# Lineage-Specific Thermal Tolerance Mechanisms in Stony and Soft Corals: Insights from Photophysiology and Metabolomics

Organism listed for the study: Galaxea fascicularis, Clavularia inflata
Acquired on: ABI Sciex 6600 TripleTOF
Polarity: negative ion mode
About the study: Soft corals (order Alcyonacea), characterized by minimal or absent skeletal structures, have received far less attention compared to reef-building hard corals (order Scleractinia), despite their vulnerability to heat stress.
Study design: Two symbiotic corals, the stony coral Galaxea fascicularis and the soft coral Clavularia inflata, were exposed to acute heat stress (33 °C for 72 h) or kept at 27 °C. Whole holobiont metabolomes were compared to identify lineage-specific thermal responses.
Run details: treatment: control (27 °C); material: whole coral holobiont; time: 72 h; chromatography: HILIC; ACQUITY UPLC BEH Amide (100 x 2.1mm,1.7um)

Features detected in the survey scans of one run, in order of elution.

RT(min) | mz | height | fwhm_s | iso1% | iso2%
5.01 | 302.056 | 1.9e6 | 5 | - | -
5.01 | 243.992 | 1.2e6 | 9 | - | -
5.01 | 444.068 | 1.1e6 | 7 | - | -
5.01 | 136.991 | 9.2e5 | 3 | - | -
5.01 | 228.099 | 6.8e5 | 4 | - | -
5.01 | 460.045 | 6.6e5 | 5 | - | -
5.02 | 667.140 | 5.5e6 | 3 | 23 | -
5.02 | 215.033 | 1.7e6 | 6 | - | -
5.02 | 325.098 | 1.4e6 | 3 | - | -
5.02 | 224.033 | 6.2e5 | 5 | - | -
5.03 | 294.120 | 1.0e7 | 3 | 13 | -
5.03 | 330.096 | 2.1e6 | 3 | - | -
5.03 | 357.115 | 1.2e6 | 3 | - | -
5.03 | 179.056 | 1.2e6 | 8 | - | -
5.03 | 482.169 | 9.1e5 | 3 | - | -
5.03 | 180.981 | 8.3e5 | 3 | - | -
5.03 | 398.167 | 7.4e5 | 4 | - | -
5.03 | 96.960 | 7.4e5 | 3 | - | -
5.03 | 332.093 | 6.5e5 | 3 | - | -
5.05 | 253.093 | 1.1e7 | 4 | 10 | -
5.05 | 197.808 | 6.7e6 | 7 | - | -
5.05 | 195.811 | 4.9e6 | 7 | - | -
5.05 | 441.142 | 3.4e6 | 4 | 20 | -
5.05 | 199.805 | 3.0e6 | 7 | - | -
5.05 | 313.114 | 1.4e6 | 4 | - | -
5.05 | 113.024 | 1.1e6 | 13 | - | -
5.05 | 289.070 | 1.1e6 | 4 | - | -
5.05 | 440.146 | 9.3e5 | 3 | - | -
5.07 | 301.177 | 2.5e6 | 4 | 15 | -
5.07 | 227.140 | 1.1e6 | 4 | - | -
5.07 | 116.072 | 7.7e5 | 11 | - | -
5.09 | 162.041 | 3.4e6 | 4 | - | -
5.09 | 133.992 | 1.4e6 | 3 | - | -
5.09 | 177.982 | 8.6e5 | 3 | - | -
5.10 | 419.156 | 1.2e6 | 4 | - | -
5.10 | 343.037 | 1.2e6 | 21 | - | -
5.10 | 360.017 | 6.4e5 | 21 | - | -
5.11 | 194.906 | 2.2e6 | 6 | - | -
5.11 | 201.802 | 6.4e5 | 11 | - | -
5.12 | 236.068 | 9.0e5 | 4 | - | -
